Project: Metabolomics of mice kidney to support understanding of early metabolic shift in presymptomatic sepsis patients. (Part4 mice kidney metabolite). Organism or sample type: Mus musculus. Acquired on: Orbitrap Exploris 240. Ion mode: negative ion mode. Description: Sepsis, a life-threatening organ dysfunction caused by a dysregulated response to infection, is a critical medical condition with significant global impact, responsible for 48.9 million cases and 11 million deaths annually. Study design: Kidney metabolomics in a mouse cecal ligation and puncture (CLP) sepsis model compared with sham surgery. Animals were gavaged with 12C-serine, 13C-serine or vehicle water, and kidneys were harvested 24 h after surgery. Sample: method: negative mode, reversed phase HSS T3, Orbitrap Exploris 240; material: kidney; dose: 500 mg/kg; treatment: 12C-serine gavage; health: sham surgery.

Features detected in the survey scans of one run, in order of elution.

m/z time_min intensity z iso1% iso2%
245.965 2.12 7.8e4 - - -
189.957 2.12 7.0e4 - - -
390.906 2.12 6.1e4 - - -
218.982 2.12 4.9e4 - - -
346.880 2.13 1.8e5 1 16 -
267.944 2.13 7.6e4 - - -
143.952 2.13 5.8e4 - - -
410.887 2.13 5.5e4 - - -
535.829 2.13 4.9e4 - - -
188.921 2.14 6.2e4 - - -
178.920 2.15 3.3e5 - - -
180.917 2.15 1.0e5 - - -
186.923 2.15 8.0e4 - - -
334.880 2.15 8.0e4 - - -
214.897 2.15 6.0e4 - - -
367.869 2.15 5.9e4 - - -
261.073 2.15 5.6e4 - - -
244.130 2.16 1.8e5 1 11 -
223.918 2.16 1.5e5 - - -
262.909 2.16 8.7e4 - - -
179.928 2.16 6.1e4 - - -
259.910 2.16 5.0e4 - - -
256.911 2.16 4.7e4 - - -
215.886 2.18 2.4e5 - - -
260.909 2.18 5.0e4 - - -
225.915 2.18 4.7e4 - - -
379.877 2.19 5.6e4 - - -
183.848 2.19 5.2e4 - - -
146.046 2.20 9.3e4 - - -
217.119 2.21 3.6e5 1 12 -
341.984 2.21 9.1e4 - - -
343.981 2.21 6.1e4 - - -
234.934 2.21 5.3e4 - - -
352.013 2.21 4.7e4 - - -
201.957 2.26 1.4e5 - - -
157.968 2.26 8.3e4 - - -
220.909 2.30 4.9e4 - - -
116.929 2.31 2.3e5 - - -
102.934 2.31 6.2e4 - - -
293.975 2.34 2.1e5 - - -
304.869 2.34 2.0e5 1 18 -
336.992 2.34 1.8e5 - - -
326.964 2.34 1.5e5 - - -
290.987 2.34 1.4e5 - - -
283.946 2.34 1.3e5 - - -
273.917 2.34 1.1e5 - - -
237.055 2.34 9.4e4 - - -
284.934 2.34 8.9e4 - - -
328.960 2.34 7.4e4 - - -
405.899 2.34 6.6e4 - - -
339.838 2.34 6.1e4 - - -
185.947 2.34 5.1e4 - - -
272.909 2.35 3.0e5 - - -
451.905 2.35 2.7e5 1 20 -
282.937 2.35 2.5e5 - - -
274.906 2.35 1.9e5 - - -
360.953 2.35 1.8e5 - - -
442.017 2.35 1.8e5 - - -
248.976 2.35 1.7e5 - - -
308.885 2.35 1.2e5 - - -
510.005 2.35 1.2e5 - - -
385.983 2.35 1.1e5 - - -
301.982 2.35 1.1e5 1 29 -
310.882 2.35 1.1e5 - - -
232.931 2.35 1.0e5 - - -
614.838 2.35 9.1e4 1 33 -
350.924 2.35 9.1e4 - - -
463.999 2.35 9.1e4 - - -
170.833 2.35 8.7e4 - - -
238.948 2.35 8.3e4 - - -
274.859 2.35 7.8e4 1 15 -
338.971 2.35 7.8e4 - - -
164.836 2.35 7.7e4 - - -
406.959 2.35 7.7e4 - - -
158.908 2.35 7.5e4 - - -
223.924 2.35 7.4e4 - - -
168.836 2.35 6.1e4 - - -
229.937 2.35 5.3e4 - - -
441.876 2.35 4.7e4 - - -
144.923 2.40 1.3e5 1 9 -
201.957 2.40 8.2e4 - - -
85.947 2.40 6.4e4 - - -
119.908 2.40 6.1e4 - - -
157.968 2.40 5.2e4 - - -
101.934 2.40 5.0e4 - - -
285.874 2.41 1.1e5 - - -
295.903 2.41 1.1e5 - - -
115.004 2.41 1.1e5 - - -
305.932 2.41 1.0e5 - - -
287.871 2.41 6.8e4 - - -
71.014 2.41 6.0e4 - - -
277.937 2.41 5.7e4 - - -
275.845 2.41 5.2e4 - - -
235.076 2.41 4.7e4 - - -
277.842 2.41 4.7e4 - - -
102.934 2.43 7.5e4 - - -
303.913 2.43 6.2e4 - - -
116.929 2.44 2.7e5 - - -
656.715 2.45 5.1e4 1 30 24
180.900 2.46 1.3e5 - - -
136.863 2.46 1.3e5 - - -
126.881 2.46 1.0e5 - - -
111.020 2.46 6.6e4 - - -
128.878 2.46 6.3e4 - - -
326.830 2.46 4.8e4 - - -
136.910 2.47 1.1e5 - - -
258.182 2.50 6.5e4 - - -
134.865 2.51 3.5e5 - - -
155.874 2.51 2.9e5 - - -
162.839 2.51 2.6e5 1 4 32
160.842 2.51 2.2e5 - - -
221.842 2.51 1.8e5 - - -
208.918 2.51 8.3e4 - - -
181.995 2.51 6.9e4 - - -
172.868 2.51 6.5e4 - - -
210.916 2.51 6.2e4 - - -
265.851 2.51 5.9e4 - - -
183.848 2.51 5.7e4 - - -
187.861 2.51 5.5e4 - - -
219.845 2.52 2.6e5 - - -
197.808 2.52 2.2e5 - - -
229.874 2.52 2.1e5 - - -
157.872 2.52 1.9e5 - - -
195.811 2.52 1.8e5 - - -
199.805 2.52 9.2e4 - - -
231.871 2.52 8.0e4 - - -
256.956 2.52 6.7e4 - - -
230.843 2.54 6.4e4 - - -
161.850 2.56 3.0e5 - - -
163.847 2.56 2.8e5 - - -
189.871 2.56 1.5e5 - - -
123.878 2.56 1.1e5 - - -
228.846 2.56 9.3e4 - - -
148.879 2.56 9.2e4 - - -
143.884 2.56 8.6e4 - - -
145.881 2.56 5.6e4 - - -
210.879 2.56 5.4e4 - - -
226.900 2.56 4.8e4 - - -
240.872 2.56 4.8e4 - - -
129.936 2.57 3.9e5 - - -
116.929 2.57 2.9e5 - - -
144.923 2.57 2.0e5 - - -
171.947 2.57 1.8e5 - - -
129.867 2.57 1.7e5 - - -
173.926 2.57 1.7e5 - - -
219.863 2.57 1.7e5 - - -
119.908 2.57 1.4e5 - - -
85.947 2.57 1.2e5 - - -
201.958 2.57 1.2e5 - - -
238.875 2.57 1.1e5 - - -
213.873 2.57 1.1e5 - - -
115.921 2.57 9.1e4 - - -
101.934 2.57 8.3e4 - - -
165.844 2.57 8.1e4 - - -
283.856 2.57 7.9e4 - - -
134.895 2.57 7.8e4 - - -
99.926 2.57 6.9e4 - - -
157.968 2.57 6.2e4 - - -
163.897 2.57 5.7e4 - - -
130.937 2.57 4.8e4 - - -
121.905 2.57 4.8e4 - - -
157.863 2.57 4.7e4 - - -
187.874 2.58 1.8e5 - - -
293.885 2.59 8.7e4 - - -
275.919 2.59 7.1e4 - - -
265.890 2.59 7.0e4 - - -
169.907 2.59 5.8e4 - - -
116.929 2.61 2.8e5 - - -
256.963 2.62 8.0e4 - - -
298.906 2.63 3.5e5 1 7 71
218.939 2.63 3.4e5 1 5 33
228.968 2.63 3.3e5 - - -
227.960 2.63 1.9e5 - - -
210.958 2.63 1.3e5 - - -
244.963 2.63 1.2e5 - - -
234.934 2.63 1.2e5 - - -
275.906 2.63 1.1e5 - - -
210.907 2.63 8.8e4 - - -
410.922 2.63 5.2e4 - - -
548.824 2.63 4.7e4 1 31 -
381.943 2.64 3.3e5 1 12 64
217.931 2.64 3.3e5 - - -
292.871 2.64 2.9e5 1 7 13
256.894 2.64 1.8e5 - - -
253.909 2.64 1.8e5 - - -
262.015 2.64 1.7e5 1 7 -
208.910 2.64 1.6e5 - - -
312.911 2.64 1.4e5 - - -
348.888 2.64 1.4e5 - - -
136.863 2.64 1.3e5 - - -
255.906 2.64 1.3e5 - - -
290.010 2.64 1.2e5 - - -
439.032 2.64 1.2e5 1 24 -
385.891 2.64 1.1e5 1 17 -
250.905 2.64 1.1e5 - - -
244.004 2.64 9.9e4 - - -
311.883 2.64 9.6e4 - - -
350.885 2.64 9.2e4 - - -
219.928 2.64 9.2e4 - - -
373.890 2.64 8.7e4 1 14 29
313.880 2.64 8.3e4 - - -
330.916 2.64 8.0e4 - - -
260.934 2.64 7.4e4 - - -
225.934 2.64 6.4e4 - - -
322.940 2.64 6.3e4 - - -
286.882 2.64 6.0e4 - - -
268.963 2.64 5.1e4 - - -
246.934 2.64 4.7e4 - - -
134.865 2.65 3.4e5 - - -
155.874 2.65 2.0e5 - - -
302.136 2.65 1.8e5 1 17 -
157.872 2.65 1.3e5 - - -
257.819 2.65 1.0e5 - - -
243.062 2.65 8.8e4 - - -
255.822 2.67 1.1e5 - - -
258.182 2.74 3.3e5 1 12 -
129.936 2.74 2.8e5 - - -
199.899 2.74 1.8e5 - - -
189.871 2.74 1.3e5 - - -
238.875 2.74 1.2e5 - - -
293.885 2.74 1.1e5 - - -
265.890 2.74 8.7e4 - - -
165.844 2.74 8.1e4 - - -
275.918 2.74 7.9e4 - - -
102.934 2.74 7.9e4 - - -
210.879 2.74 6.9e4 - - -
155.910 2.74 4.8e4 - - -
143.884 2.75 8.2e4 - - -
283.856 2.75 7.3e4 - - -
145.881 2.75 5.2e4 - - -
116.929 2.77 2.9e5 - - -
161.850 2.78 2.3e5 - - -
303.913 2.78 8.3e4 - - -
119.908 2.78 7.8e4 - - -
91.912 2.78 7.5e4 - - -
252.916 2.78 6.4e4 - - -
230.843 2.78 5.9e4 - - -
125.899 2.78 5.8e4 - - -
101.934 2.78 5.6e4 - - -
133.907 2.79 1.0e5 - - -
656.715 2.79 8.2e4 - - -
248.904 2.79 7.9e4 - - -
220.909 2.79 5.9e4 - - -
242.887 2.79 5.5e4 - - -
267.146 2.79 5.3e4 - - -
226.901 2.81 5.9e4 - - -
171.879 2.81 4.9e4 - - -
407.909 2.85 5.4e4 1 33 30
310.932 2.87 2.7e5 1 10 31
295.959 2.87 9.9e4 - - -
320.961 2.87 8.3e4 - - -
253.965 2.87 7.6e4 - - -
375.971 2.87 7.0e4 - - -
305.988 2.87 6.4e4 - - -
279.030 2.87 5.4e4 - - -
291.920 2.88 2.9e5 1 7 -
285.931 2.88 1.9e5 1 7 -
325.900 2.88 1.8e5 1 8 30
323.903 2.88 1.7e5 1 9 -
365.942 2.88 1.4e5 1 11 30
116.929 2.94 3.1e5 - - -
144.923 2.94 2.4e5 - - -
119.908 2.94 1.4e5 - - -
85.947 2.94 1.3e5 - - -
101.934 2.94 8.4e4 - - -
171.947 2.94 8.0e4 - - -
134.895 2.94 7.3e4 - - -
115.921 2.94 7.1e4 - - -
99.926 2.94 6.4e4 - - -
201.957 2.94 5.8e4 - - -
163.897 2.94 5.7e4 - - -
121.905 2.94 4.8e4 - - -
102.934 3.02 8.9e4 - - -
245.114 3.06 3.9e5 1 11 -
132.868 3.08 2.5e5 - - -
134.865 3.08 1.7e5 - - -
136.863 3.08 7.6e4 - - -
311.974 3.08 7.1e4 - - -
332.031 3.10 7.8e4 - - -
322.003 3.10 7.3e4 - - -
313.971 3.10 5.0e4 - - -
240.872 3.11 5.7e4 - - -
338.859 3.15 6.3e4 - - -
111.020 3.16 7.8e4 - - -
68.996 3.19 4.1e5 - - -
317.937 3.19 8.2e4 - - -
319.934 3.19 4.9e4 - - -
148.919 3.22 4.9e4 - - -
68.996 3.27 4.0e5 - - -
116.929 3.27 2.7e5 - - -
293.885 3.31 1.2e5 - - -
209.834 3.33 2.0e5 - - -
187.874 3.33 2.0e5 - - -
283.856 3.33 8.5e4 - - -
228.846 3.33 8.4e4 - - -
165.844 3.33 7.5e4 - - -
102.934 3.34 7.2e4 - - -
230.843 3.34 5.6e4 - - -
189.871 3.37 1.5e5 - - -
453.786 3.38 5.5e4 - - -
68.996 3.39 4.1e5 - - -
249.091 3.39 7.6e4 - - -
494.790 3.39 6.2e4 - - -
245.114 3.39 6.1e4 - - -
307.856 3.42 1.4e5 - - -
136.863 3.42 7.4e4 - - -
116.929 3.44 2.8e5 - - -
265.890 3.44 1.3e5 - - -
303.913 3.44 1.0e5 - - -
163.941 3.45 2.2e5 - - -
275.919 3.45 1.0e5 - - -
102.934 3.45 7.8e4 - - -
352.853 3.45 7.4e4 - - -
155.910 3.45 5.7e4 - - -
171.879 3.45 5.3e4 - - -
500.784 3.45 4.7e4 - - -
219.863 3.48 2.0e5 - - -
238.875 3.48 1.4e5 - - -
223.902 3.48 1.3e5 - - -
213.873 3.48 1.2e5 - - -
248.904 3.48 8.9e4 - - -
91.912 3.48 8.3e4 - - -
242.887 3.48 6.5e4 - - -
122.894 3.48 5.9e4 - - -
285.853 3.48 5.2e4 - - -
252.916 3.49 8.4e4 - - -
192.929 3.49 4.7e4 - - -
244.130 3.51 1.3e5 1 13 -
148.879 3.53 9.9e4 - - -
169.907 3.53 7.4e4 - - -
220.909 3.53 6.9e4 - - -
129.936 3.55 3.7e5 - - -
116.929 3.55 3.0e5 - - -
173.926 3.55 1.7e5 - - -
119.908 3.55 1.0e5 - - -
101.934 3.55 6.5e4 - - -
134.895 3.55 5.4e4 - - -
99.926 3.55 5.4e4 - - -
173.093 3.56 1.7e5 1 6 -
102.934 3.56 7.5e4 - - -
203.104 3.56 5.8e4 - - -
199.899 3.57 1.9e5 - - -
157.863 3.60 5.5e4 - - -
257.151 3.61 7.0e4 - - -
498.785 3.61 5.3e4 - - -
102.934 3.63 8.1e4 - - -
145.881 3.65 6.9e4 - - -
210.879 3.65 6.9e4 - - -
134.047 3.71 1.9e5 - - -
116.929 3.74 3.1e5 - - -
143.884 3.74 1.0e5 - - -
101.934 3.74 6.0e4 - - -
163.897 3.74 4.8e4 - - -
141.913 3.75 6.4e4 - - -
102.934 3.77 7.5e4 - - -
244.130 3.79 2.7e5 1 14 -
165.005 3.80 2.6e5 1 6 -
237.933 3.80 5.1e4 - - -
247.962 3.80 5.0e4 - - -
134.865 3.84 2.5e5 - - -
254.952 3.84 1.1e5 - - -
389.003 3.84 9.9e4 - - -
164.836 3.84 5.4e4 - - -
360.099 3.85 4.0e5 1 16 -
264.981 3.85 2.1e5 - - -
342.997 3.85 2.1e5 - - -
276.018 3.85 1.8e5 1 9 12
231.020 3.85 1.4e5 - - -
433.948 3.85 1.2e5 1 26 -
406.104 3.85 1.2e5 - - -
596.882 3.85 1.1e5 1 27 -
474.092 3.85 1.1e5 - - -
428.086 3.85 9.4e4 1 18 -
321.015 3.85 7.2e4 - - -
265.990 3.85 7.0e4 - - -
266.978 3.85 7.0e4 - - -
220.991 3.85 6.1e4 - - -
284.025 3.85 6.0e4 - - -
213.918 3.85 6.0e4 - - -
256.948 3.85 5.6e4 - - -
316.109 3.85 5.5e4 - - -
287.987 3.85 5.2e4 - - -
273.014 3.85 5.1e4 - - -
183.848 3.85 4.7e4 - - -
332.968 3.86 7.3e4 - - -
292.926 3.86 4.9e4 - - -
290.929 3.86 4.9e4 - - -
346.056 3.87 8.0e4 - - -
100.934 3.91 3.3e5 - - -
116.929 3.91 2.8e5 - - -
153.913 3.91 1.6e5 - - -
179.936 3.91 1.6e5 - - -
265.890 3.91 9.4e4 - - -
119.908 3.91 6.2e4 - - -
123.902 3.92 1.8e5 - - -
101.934 3.95 4.7e4 - - -
230.115 3.96 7.1e4 - - -
511.792 3.97 1.4e5 1 27 9
336.859 3.97 1.3e5 - - -
465.787 3.97 1.1e5 - - -
